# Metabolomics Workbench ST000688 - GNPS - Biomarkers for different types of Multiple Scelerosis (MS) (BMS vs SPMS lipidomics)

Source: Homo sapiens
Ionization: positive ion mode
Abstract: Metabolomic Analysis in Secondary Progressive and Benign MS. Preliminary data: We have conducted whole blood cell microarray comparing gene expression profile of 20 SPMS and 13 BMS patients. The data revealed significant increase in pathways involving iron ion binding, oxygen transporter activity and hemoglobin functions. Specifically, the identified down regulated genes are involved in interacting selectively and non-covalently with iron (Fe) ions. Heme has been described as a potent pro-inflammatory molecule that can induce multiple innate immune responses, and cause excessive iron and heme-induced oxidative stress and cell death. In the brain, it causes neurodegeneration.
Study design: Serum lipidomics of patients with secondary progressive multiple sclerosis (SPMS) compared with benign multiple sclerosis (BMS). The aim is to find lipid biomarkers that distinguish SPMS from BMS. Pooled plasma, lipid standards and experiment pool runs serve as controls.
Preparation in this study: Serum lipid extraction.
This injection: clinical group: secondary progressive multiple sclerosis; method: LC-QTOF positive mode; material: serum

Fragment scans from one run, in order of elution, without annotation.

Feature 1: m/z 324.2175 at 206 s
strong (>30%): 149.022 205.086 279.156 324.215
medium (5-30%): 112.074 123.115 139.014 146.064 151.121
weak (<5%): 81.074 87.043

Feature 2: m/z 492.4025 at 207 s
strong (>30%): 102.128 251.045 363.170 419.232 475.297 492.405
medium (5-30%): 149.096 307.110 307.127 379.176 432.244 433.269 457.320 475.256
weak (<5%): 86.095 88.112 100.111 101.115 124.999 163.021 436.242 475.385

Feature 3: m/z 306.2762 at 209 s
strong (>30%): 306.275
medium (5-30%): 88.112 219.174 227.199 289.239 289.277
weak (<5%): 123.080 137.105 149.023 171.138 180.976 187.034 204.973 220.974 263.094 271.112

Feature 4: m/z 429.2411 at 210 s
strong (>30%): 165.090 429.241
weak (<5%): 59.061 109.104 123.116 137.095 145.106 166.095 191.107 201.127 205.121 270.244 296.294 310.279 312.303 327.083 366.344 401.336 411.329 412.318 412.350 412.387

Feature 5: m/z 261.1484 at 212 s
strong (>30%): 98.975 159.034
medium (5-30%): 99.978 116.987 140.000 141.004 159.997 160.035 177.043 178.045 201.065 218.190
weak (<5%): 54.988 81.068 158.014 242.980

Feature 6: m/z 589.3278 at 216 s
strong (>30%): 589.327
medium (5-30%): 59.062
weak (<5%): 88.111 109.101 119.086 128.951 426.324 507.252 531.272 544.348 556.396 557.418 571.359 572.343

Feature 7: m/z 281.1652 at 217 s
strong (>30%): 149.022 150.026 151.028
medium (5-30%): 206.088 207.091 281.165
weak (<5%): 67.061 100.978 121.027 121.042 122.033 123.035 123.112 135.078 159.032 179.046 198.075 205.086 221.115 239.158 245.226 263.158

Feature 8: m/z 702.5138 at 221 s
strong (>30%): 702.514
medium (5-30%): 177.090 503.291
weak (<5%): 128.952 133.062 133.070 177.113 184.074 221.117 309.186 344.266 642.347 661.281 667.482 684.840

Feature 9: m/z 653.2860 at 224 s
strong (>30%): 653.281
medium (5-30%): 541.157 597.219 636.326
weak (<5%): 329.096 353.001 385.160 409.062 485.093 523.198 524.203 540.241 580.266 595.300 597.297 651.185

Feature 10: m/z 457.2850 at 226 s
strong (>30%): 323.227 345.161 401.224 457.286
medium (5-30%): 246.104 285.169 289.099 337.242 341.237 397.267 397.294 415.302
weak (<5%): 88.113 155.029 173.038 251.119 336.182 355.253 415.293 416.287 439.343 440.185

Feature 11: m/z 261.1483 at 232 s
strong (>30%): 98.975 99.980
medium (5-30%): 140.001 141.008 159.045 159.999 177.004 178.019 200.063 201.059
weak (<5%): 121.101 140.962 159.030

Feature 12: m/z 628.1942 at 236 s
strong (>30%): 355.069 371.102 445.121 628.195
medium (5-30%): 223.063 266.998 281.049 285.009 297.079 341.017 389.111 429.090 593.156 611.174 611.323
weak (<5%): 149.043 225.042 241.074 359.024 415.254 519.134 611.480

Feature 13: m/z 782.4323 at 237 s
strong (>30%): 782.431
medium (5-30%): 184.073
weak (<5%): 125.000 185.086 478.327 546.256 564.279 599.492 646.227 723.490 764.523 779.939

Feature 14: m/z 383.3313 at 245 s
strong (>30%): 301.141 383.332
medium (5-30%): 322.987 323.234 365.314
weak (<5%): 59.065 71.088 81.070 88.113 104.994 121.103 125.131 147.115 155.067 171.138 180.977 325.309 341.239 366.335

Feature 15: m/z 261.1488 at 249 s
strong (>30%): 98.975 160.035
medium (5-30%): 99.979 140.001 141.005 141.041 158.011 158.992 159.031 159.045 159.999 201.023 201.059 220.061 220.098
weak (<5%): 116.986 140.961 149.024 178.011 178.045 201.097 219.025

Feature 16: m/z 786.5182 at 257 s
strong (>30%): 786.518
medium (5-30%): 59.062 184.073
weak (<5%): 88.110 208.003 483.243 617.309 645.495 670.496 726.398 768.554 768.744

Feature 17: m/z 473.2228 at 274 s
strong (>30%): 417.159 473.221
medium (5-30%): 147.020 305.033 361.096
weak (<5%): 57.072 117.009 147.116 159.019 165.030 210.991 215.082 225.066 229.001 361.192 387.149

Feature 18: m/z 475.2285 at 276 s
strong (>30%): 419.166 475.228
medium (5-30%): 147.020 148.023 363.102 363.173 417.156 418.164 419.235
weak (<5%): 117.011 148.120 149.025 165.030 210.990 251.046 305.032 307.040 307.109 335.178 362.101 362.202 363.197

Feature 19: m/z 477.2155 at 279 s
strong (>30%): 335.177 417.159
medium (5-30%): 215.143 223.052 271.205 279.115 305.034 361.097
weak (<5%): 57.073 147.021 147.117 159.081 193.041 205.040 213.163 229.002 241.063 243.175 281.131 323.049 435.166 477.219

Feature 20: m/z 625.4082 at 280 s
strong (>30%): 509.187 565.248
medium (5-30%): 279.114 453.123 569.258 625.412
weak (<5%): 119.086 159.079 223.052 225.059 271.208 281.118 335.177 397.062 400.066 457.137 510.193 511.192 512.194 513.195 565.316 568.259

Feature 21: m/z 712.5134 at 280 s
strong (>30%): 88.112 509.186 621.309 643.300 694.360 712.504
medium (5-30%): 89.114 184.070 454.128 510.190 622.314 644.296 646.298 653.411 695.439

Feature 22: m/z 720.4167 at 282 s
strong (>30%): 720.416
medium (5-30%): 100.113 621.311
weak (<5%): 83.087 509.185

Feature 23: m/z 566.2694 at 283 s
strong (>30%): 510.190
medium (5-30%): 216.146 223.051 224.055 271.205 272.209 279.114 280.117 335.177 336.181 398.064 453.123 454.126 509.186
weak (<5%): 159.080 215.143 241.062 242.065 244.178 297.122 298.127 397.059

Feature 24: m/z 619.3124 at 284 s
strong (>30%): 223.053 509.184 565.231
medium (5-30%): 215.149 241.065 267.194 271.198 279.107 335.188 377.085 453.125 565.245

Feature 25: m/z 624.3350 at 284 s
strong (>30%): 511.192 512.195 568.257
medium (5-30%): 223.052 224.055 225.058 271.204 272.209 273.212 279.114 280.118 281.121 336.180 337.185 338.187 435.161 436.162 454.128 455.130 456.133 510.189 567.254

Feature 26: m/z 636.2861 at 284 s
strong (>30%): 621.313 624.323
medium (5-30%): 149.127 161.084 217.158 223.051 224.058 225.057 241.061 242.072 272.202 279.115 280.121 282.119 435.162 436.175 456.132 512.186 512.204 565.250
weak (<5%): 147.119 436.161

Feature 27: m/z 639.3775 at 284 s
strong (>30%): 510.190 566.252 622.314
medium (5-30%): 223.052 271.206 272.210 279.115 280.119 335.178 336.182 453.124 454.128 509.187 565.249 621.312
weak (<5%): 215.143 224.055 398.065 620.315 622.957 623.345 623.940

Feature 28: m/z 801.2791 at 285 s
strong (>30%): 643.292 801.284
medium (5-30%): 184.072 783.575
weak (<5%): 185.075 641.206 759.270

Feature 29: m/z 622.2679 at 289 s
strong (>30%): 509.186 510.190 566.252
medium (5-30%): 215.143 216.146 223.052 224.055 271.206 272.209 279.115 280.118 335.177 336.181 433.154 434.158 453.123 454.127 565.248
weak (<5%): 241.062 397.060 398.064 620.314

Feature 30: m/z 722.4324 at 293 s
strong (>30%): 722.432
medium (5-30%): 102.128 621.313
weak (<5%): 60.084 100.112 101.115 102.092 184.075 453.137 509.185 538.467 539.464 565.246 623.323 663.457

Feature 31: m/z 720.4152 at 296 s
strong (>30%): 720.414
medium (5-30%): 100.112 184.073 466.348
weak (<5%): 83.087 185.076 442.306 448.337 465.344 621.315 702.566 718.109

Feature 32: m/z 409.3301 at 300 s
strong (>30%): 409.331
medium (5-30%): 71.084 71.092 113.133 149.022 149.040 149.065 150.027 151.072 165.090 177.089 191.105 195.130 219.140 293.213 321.240 377.336 379.263 392.281
weak (<5%): 121.104 163.072 193.122

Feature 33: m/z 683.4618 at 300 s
strong (>30%): 623.321 683.467
medium (5-30%): 500.441 510.192 622.317 623.468 624.438 643.299
weak (<5%): 59.062 59.069 223.053 325.313 429.092 453.124 509.183 511.192 545.283 563.295 566.253 567.270 623.254 666.479

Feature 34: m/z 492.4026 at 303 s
strong (>30%): 102.128 363.171 419.235 475.297 492.408
medium (5-30%): 100.110 251.045 307.109 474.400
weak (<5%): 74.098 88.112 100.119 184.066 251.065 264.275 324.111 391.281 414.868 460.374

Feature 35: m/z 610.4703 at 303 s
strong (>30%): 165.090 431.386 610.474
medium (5-30%): 184.071 355.070 470.365 592.845 593.412 593.458 593.507
weak (<5%): 59.064 88.113 111.118 180.087 185.078 311.296 356.071 431.417 490.916 550.316 592.494

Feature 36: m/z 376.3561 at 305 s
strong (>30%): 256.965 376.354
medium (5-30%): 274.975
weak (<5%): 83.088 88.112 97.065 98.975 159.116 267.263 274.998 298.892 317.022 334.919

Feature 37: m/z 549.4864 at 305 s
strong (>30%): 549.486
medium (5-30%): 317.104 489.250
weak (<5%): 57.072 59.064 83.087 119.084 204.979 237.223 335.119 381.075 395.412 437.185 445.389 489.281 493.255 507.246 531.401 531.467 531.499

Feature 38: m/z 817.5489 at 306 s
strong (>30%): 688.396 817.546
medium (5-30%): 163.110 219.173 470.228 526.288 576.268 632.329 744.460 800.521
weak (<5%): 179.106 184.074 236.237 264.275 364.182 503.293 614.338 638.468 670.390 697.525 713.491 757.470

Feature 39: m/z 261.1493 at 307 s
strong (>30%): 98.975 160.039
medium (5-30%): 99.979 140.001 141.006 158.994 159.033
weak (<5%): 140.007 142.082

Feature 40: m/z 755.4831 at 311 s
strong (>30%): 638.451 697.526 755.486
medium (5-30%): 514.461
weak (<5%): 184.072 262.047 263.053 264.051 365.137 572.503 696.489 698.523 705.473

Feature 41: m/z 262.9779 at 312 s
strong (>30%): 101.009 104.991 121.035 143.055 161.065 203.077 203.111
medium (5-30%): 83.000 101.950 111.000

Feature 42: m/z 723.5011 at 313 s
strong (>30%): 540.474 638.456 664.470 697.530 723.500
medium (5-30%): 184.075 444.212 492.484 514.455 664.422 697.497 698.521
weak (<5%): 146.980 146.987 185.079 280.263 459.770 639.458

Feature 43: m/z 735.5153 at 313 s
strong (>30%): 184.072 552.475 638.450 676.468 677.555 697.524 705.507
medium (5-30%): 185.074 416.196 460.272 503.294 514.457 515.460 639.456 654.412 675.975 676.537 697.558 698.532 706.010 717.550 717.594

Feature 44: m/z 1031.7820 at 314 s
strong (>30%): 1031.787
medium (5-30%): 694.515 695.020
weak (<5%): 448.786 492.483 697.511 697.535 698.532 786.048 824.504 837.494

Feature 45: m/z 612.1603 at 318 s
strong (>30%): 223.064 281.051 297.082 299.061 355.070 612.164
medium (5-30%): 207.034 225.041 267.001 371.102 373.079 505.059 539.251 595.136 595.319
weak (<5%): 159.081 457.008 487.068 545.453 549.480 559.497 577.211

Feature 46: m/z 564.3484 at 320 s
strong (>30%): 219.174 346.177 564.342
medium (5-30%): 260.164
weak (<5%): 81.074 203.141 217.158 282.041 300.051 303.165 413.320 504.434 546.533 547.337 547.408

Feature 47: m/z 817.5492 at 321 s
strong (>30%): 219.174 564.344 817.549
medium (5-30%): 184.073 217.160 346.176 576.274 632.335 688.396 744.460 782.507
weak (<5%): 125.000 163.111 179.106 260.166 554.362 664.473 723.549 757.483 759.574 761.487 772.531

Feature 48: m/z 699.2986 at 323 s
strong (>30%): 516.472 640.467 654.445
medium (5-30%): 119.085 120.089 184.072 385.298 515.456
weak (<5%): 146.982 519.372 520.372 601.525 638.441 653.441 697.296

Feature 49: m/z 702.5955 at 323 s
strong (>30%): 184.073
medium (5-30%): 185.076
weak (<5%): 86.097 124.999 684.552 700.301

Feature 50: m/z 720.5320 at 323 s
strong (>30%): 720.534
medium (5-30%): 184.074 500.481 518.492 621.346 690.997 691.497
weak (<5%): 86.096 125.000 185.077 262.252 280.262 415.180 461.791 462.292 501.485 519.495 636.391 654.422 680.431 718.241 718.715

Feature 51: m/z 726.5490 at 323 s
strong (>30%): 726.550
medium (5-30%): 540.475 542.483 543.486 664.469 667.477
weak (<5%): 74.098 146.984 184.073 280.262 500.480 538.743 541.480 543.426 543.453 666.475 723.541 723.561 724.237

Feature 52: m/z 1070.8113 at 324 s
strong (>30%): 1070.809
medium (5-30%): 720.537
weak (<5%): 444.219 721.030 741.527 812.064 863.508 864.500 1053.454 1067.352

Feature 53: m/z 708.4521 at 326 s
strong (>30%): 525.505 649.496 708.449
medium (5-30%): 88.113 495.493 524.502 621.341 648.493
weak (<5%): 184.074 415.171 494.506 500.482 501.490 519.501 567.444 678.991

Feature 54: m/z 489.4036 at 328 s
strong (>30%): 59.062
medium (5-30%): 335.116 364.357 401.375 428.367 429.087 431.355 441.449 471.473 472.408
weak (<5%): 120.102 121.099

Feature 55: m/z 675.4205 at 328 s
strong (>30%): 184.073 675.426
weak (<5%): 124.999 657.541

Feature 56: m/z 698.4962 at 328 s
strong (>30%): 515.464 639.457
medium (5-30%): 119.086 514.461 638.454 639.370 653.441 653.468
weak (<5%): 515.371 656.175 675.430

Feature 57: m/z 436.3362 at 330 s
strong (>30%): 149.021 391.282
medium (5-30%): 165.090 167.034 177.089 191.105 205.121 279.161 376.945 419.344
weak (<5%): 71.091 163.109 189.086 261.145

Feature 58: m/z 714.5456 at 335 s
strong (>30%): 714.550
medium (5-30%): 530.485 531.484 654.471 655.476
weak (<5%): 86.098 455.793 500.488 501.490 506.492 529.093 529.475 685.003 696.542

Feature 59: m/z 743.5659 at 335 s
strong (>30%): 743.566
medium (5-30%): 560.502 684.493
weak (<5%): 146.981 184.074 711.538

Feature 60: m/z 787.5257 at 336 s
strong (>30%): 787.528
medium (5-30%): 184.072
weak (<5%): 185.076 219.177 220.179 444.220 462.232 503.299 506.486 595.458 598.491 601.518 602.514 604.503 638.418 646.493 668.430 719.445 728.450 728.485 785.120

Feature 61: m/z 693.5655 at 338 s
strong (>30%): 184.072 693.570
medium (5-30%): 185.075 186.077
weak (<5%): 146.982 187.079 282.279 413.271 415.273 547.465 569.442 577.513 611.326 661.464 661.477 675.551 676.494

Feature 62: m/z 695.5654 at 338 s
strong (>30%): 695.568
medium (5-30%): 512.502 636.493
weak (<5%): 482.491 488.482 506.496 580.535 610.323 693.298

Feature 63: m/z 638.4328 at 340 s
strong (>30%): 621.309 638.432
medium (5-30%): 88.112 453.121 509.184 565.252 606.403
weak (<5%): 184.074 215.145 223.052 241.196 271.204 279.113 335.176 582.250
